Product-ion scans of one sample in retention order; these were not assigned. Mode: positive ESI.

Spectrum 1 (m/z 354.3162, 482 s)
mz, I(rel)
354.3182, 999
85.1024, 859
331.3096, 769
332.3076, 719
77.0062, 659
129.0717, 639
113.0624, 629
95.0184, 619
158.9723, 619
157.1005, 609
177.1316, 609
313.2913, 599
191.1294, 559
218.9178, 549
167.1791, 529
239.1914, 529
176.9861, 519
216.9194, 519
306.2531, 519
318.7562, 509
288.8351, 489
336.8917, 489

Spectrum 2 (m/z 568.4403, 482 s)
mz, I(rel)
568.4463, 999
539.4973, 628
548.0361, 616
206.9014, 383
177.1157, 346
523.4176, 346
319.8076, 333
242.2542, 320
549.5590, 320
348.7916, 314
358.9933, 314
305.9331, 302
234.8242, 283
421.7187, 283
442.7082, 283
205.1067, 276
384.7822, 276
281.1299, 251
537.4905, 251
155.1778, 245
346.7859, 245
356.7932, 239

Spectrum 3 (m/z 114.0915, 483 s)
mz, I(rel)
114.0936, 999
95.7815, 375
96.0813, 224
111.0213, 213

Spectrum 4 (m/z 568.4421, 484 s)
mz, I(rel)
568.4385, 999
89.0555, 451
566.1475, 411
280.8902, 395
554.0377, 387
551.4251, 379
439.2436, 362
347.7827, 354
124.1110, 346
226.9497, 338
252.8729, 338
533.0985, 330
358.7751, 322
534.7614, 314
452.8760, 306
442.2527, 290
313.9759, 274
318.8771, 250
452.8210, 250
427.2278, 242
433.8481, 210
431.0040, 201

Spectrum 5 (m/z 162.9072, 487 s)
mz, I(rel)
162.9057, 999
132.0154, 513
106.0346, 414

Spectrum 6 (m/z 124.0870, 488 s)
mz, I(rel)
124.0870, 999
124.0359, 131
123.0887, 123
124.1153, 62

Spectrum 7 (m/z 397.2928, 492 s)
mz, I(rel)
397.2954, 999
151.0992, 467
131.0761, 338
174.9872, 278
315.2205, 239
349.8358, 229
226.9586, 199
354.2857, 154
219.1828, 99
368.3535, 30

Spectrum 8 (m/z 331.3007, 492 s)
mz, I(rel)
149.0633, 999
331.3018, 880
123.1164, 678
123.0194, 623
111.0444, 605
190.0262, 522
117.0735, 495
167.0713, 495
295.2901, 403
313.2964, 376
157.1031, 302
273.2301, 302
286.8183, 293
140.0556, 284
209.9926, 229
160.9007, 165
311.2483, 119

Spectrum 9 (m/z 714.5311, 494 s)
mz, I(rel)
714.5327, 999
249.1249, 456
206.1044, 358
299.7133, 358
133.0874, 351
205.1552, 327
344.3175, 314
536.0353, 314
294.8734, 308
282.2845, 284
177.1131, 278
644.6357, 271
115.0774, 259
223.7505, 259
641.7620, 259
360.9698, 253
404.8069, 240
349.7948, 228
493.1184, 228
239.1515, 222
346.7952, 204
697.6401, 204

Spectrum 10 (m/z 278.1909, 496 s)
mz, I(rel)
278.1930, 999
177.8282, 822
205.0976, 628
141.0951, 566
80.9456, 504
90.9850, 469
218.1048, 442
82.9413, 424
155.0836, 416
237.1360, 407
123.1142, 389
226.0042, 389
264.9149, 327

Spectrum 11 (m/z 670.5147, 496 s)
mz, I(rel)
670.5090, 999
175.1292, 470
563.3835, 386
331.7304, 346
668.4982, 341
117.0907, 331
185.0849, 326
218.0041, 317
226.9466, 317
311.2923, 282
332.2339, 277
667.9752, 267
651.6249, 262
184.8914, 252
206.1387, 252
614.7172, 247
343.3332, 232
508.1299, 232
185.8890, 228
431.3712, 228
335.8454, 223
445.2760, 223

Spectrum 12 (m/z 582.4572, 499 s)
mz, I(rel)
582.4499, 999
133.0876, 313
97.1031, 285
141.1611, 280
323.2438, 271
378.9201, 266
424.7654, 261
450.7036, 257
181.9474, 252
252.8789, 252
435.0036, 252
343.3256, 224
536.0165, 219
223.1233, 210
485.7909, 210
120.9859, 205
242.9259, 205
378.4095, 205
421.8083, 205
448.8064, 205
503.7385, 205
575.3699, 205

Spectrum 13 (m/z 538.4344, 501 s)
mz, I(rel)
538.4276, 999
177.1157, 193
448.9792, 193
525.2872, 187
152.0781, 166
493.4083, 166
299.8026, 151
409.3592, 148
536.6152, 139
285.2783, 136
374.8795, 136
205.1089, 133
402.1434, 130
503.4086, 127
211.0482, 119
523.4344, 119
380.2952, 116
419.1995, 116
520.5549, 116
283.1802, 107
337.1143, 104
495.4297, 104

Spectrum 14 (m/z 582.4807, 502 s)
mz, I(rel)
182.9815, 999
117.0908, 899
184.8877, 899
493.4059, 812
313.2966, 674
493.8299, 662
565.7505, 649
253.8698, 599
512.3064, 575
261.1044, 562
352.8281, 562
246.1033, 500
375.8197, 500
580.3552, 500
465.7125, 474
177.1159, 449
475.9442, 449
535.7366, 449
576.3154, 412
285.2820, 362
573.3794, 362
462.7528, 337

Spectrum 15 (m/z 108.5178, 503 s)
mz, I(rel)
98.0142, 999
98.5090, 899

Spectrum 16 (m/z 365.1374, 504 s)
mz, I(rel)
365.1357, 999
226.9557, 710
319.9075, 662
322.8976, 638
347.3047, 578
90.9755, 457
125.0274, 457
284.2889, 457
80.9457, 421
320.8683, 409
155.9615, 397
360.1132, 301
281.8974, 265

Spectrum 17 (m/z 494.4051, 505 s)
mz, I(rel)
494.4044, 999
449.3840, 756
99.9407, 549
185.1364, 549
425.8810, 504
133.0847, 495
492.5616, 450
311.9502, 423
454.7817, 423
465.8066, 405
80.9474, 387
414.8277, 387
284.8321, 369
491.8040, 369
242.8488, 360
323.8842, 360
310.8907, 351
331.9695, 351
205.1068, 342
423.7258, 324
328.8799, 315
424.8109, 315

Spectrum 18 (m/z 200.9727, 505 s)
mz, I(rel)
200.9729, 999
159.9439, 464
133.9756, 448
177.9608, 448
196.9892, 416
85.9353, 384
161.9590, 248
137.9626, 216

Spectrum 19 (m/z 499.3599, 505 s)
mz, I(rel)
499.3622, 999
90.9793, 696
497.3901, 655
296.8705, 614
359.7095, 524
140.9016, 475
453.3203, 426
284.8086, 401
330.8223, 385
320.8610, 377
89.0555, 360
217.0337, 344
398.8059, 336
441.8138, 319
361.8883, 295
294.1605, 270
334.0773, 237
435.0953, 237
448.7058, 237
365.1593, 213
371.8528, 205
430.9132, 205

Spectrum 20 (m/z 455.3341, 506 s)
mz, I(rel)
455.3340, 999
184.8795, 107
265.0316, 105
284.8346, 101
453.4813, 92
211.0513, 88
452.5235, 88
372.1099, 79
345.0042, 66
453.5222, 66
226.9527, 64
449.2283, 62
395.2806, 61
391.8062, 55
452.4701, 22
344.7937, 18

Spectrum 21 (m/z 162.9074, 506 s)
mz, I(rel)
162.9041, 999
143.9621, 486
116.9746, 416

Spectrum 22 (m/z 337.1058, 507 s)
mz, I(rel)
337.1086, 999
139.1162, 633
319.2819, 372
242.8488, 313
239.0901, 294
249.1469, 287
294.9111, 268
277.9228, 248
135.0015, 196

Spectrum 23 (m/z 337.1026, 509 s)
mz, I(rel)
337.1042, 999
200.8613, 353
230.1353, 247
321.1709, 247
335.2047, 247
134.8192, 242
320.8646, 242
319.2216, 237
244.8417, 227
251.9159, 197
321.3134, 156
226.9437, 116

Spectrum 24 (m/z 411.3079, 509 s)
mz, I(rel)
411.3083, 999
339.6854, 230
135.0224, 194
271.0951, 187
361.7825, 165
344.8342, 161
409.2108, 146
345.2072, 124
362.7738, 110
199.1772, 99
242.8519, 77
409.3314, 70
118.0845, 22

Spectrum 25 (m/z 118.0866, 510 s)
mz, I(rel)
118.0888, 999
114.9559, 164

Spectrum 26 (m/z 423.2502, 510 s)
mz, I(rel)
395.2305, 999
397.2239, 569
405.3473, 435
382.2311, 401
187.0238, 359
401.2336, 359
377.2178, 349
359.2234, 320
173.0100, 287
136.0870, 282
150.9331, 282
176.9836, 282
229.0810, 268
190.0071, 263
421.2252, 263
400.2306, 253
378.2225, 249
418.2454, 249
361.1981, 239
384.2189, 239
98.9593, 234
400.2921, 234

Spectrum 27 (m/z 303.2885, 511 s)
mz, I(rel)
285.2742, 999
301.1502, 592
151.0137, 521
212.2399, 521
80.9528, 486
286.3304, 486
286.2867, 469
180.9113, 442
168.0414, 433
162.9067, 416
267.2595, 407
244.8853, 318
261.9047, 265
267.1620, 256
183.8079, 159

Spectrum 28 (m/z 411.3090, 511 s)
mz, I(rel)
411.3073, 999
359.2459, 476
212.8137, 469
190.9042, 361
352.7943, 315
367.7014, 284
310.1201, 269
237.1054, 123
374.2526, 92
184.9065, 77
351.7235, 46

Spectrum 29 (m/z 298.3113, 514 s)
mz, I(rel)
298.3069, 999
262.1780, 203
134.8513, 168
258.0133, 161
182.8925, 158
217.1536, 148
280.9765, 145
190.9067, 142
138.9051, 139
252.8758, 139
184.8847, 132
207.1588, 129
233.8989, 129
208.9250, 122
269.9178, 113
214.0100, 106
232.9968, 100
90.9773, 87
261.8144, 71
233.2275, 52

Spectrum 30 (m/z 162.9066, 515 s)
mz, I(rel)
146.0614, 999
138.1330, 876

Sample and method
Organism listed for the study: Homo sapiens
Acquired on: maXis
Study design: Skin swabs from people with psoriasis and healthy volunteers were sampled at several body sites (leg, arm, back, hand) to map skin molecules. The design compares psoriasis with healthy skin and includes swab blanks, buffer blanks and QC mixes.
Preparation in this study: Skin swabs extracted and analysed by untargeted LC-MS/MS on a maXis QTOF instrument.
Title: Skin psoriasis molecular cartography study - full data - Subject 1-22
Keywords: Skin, Psoriasis
Repository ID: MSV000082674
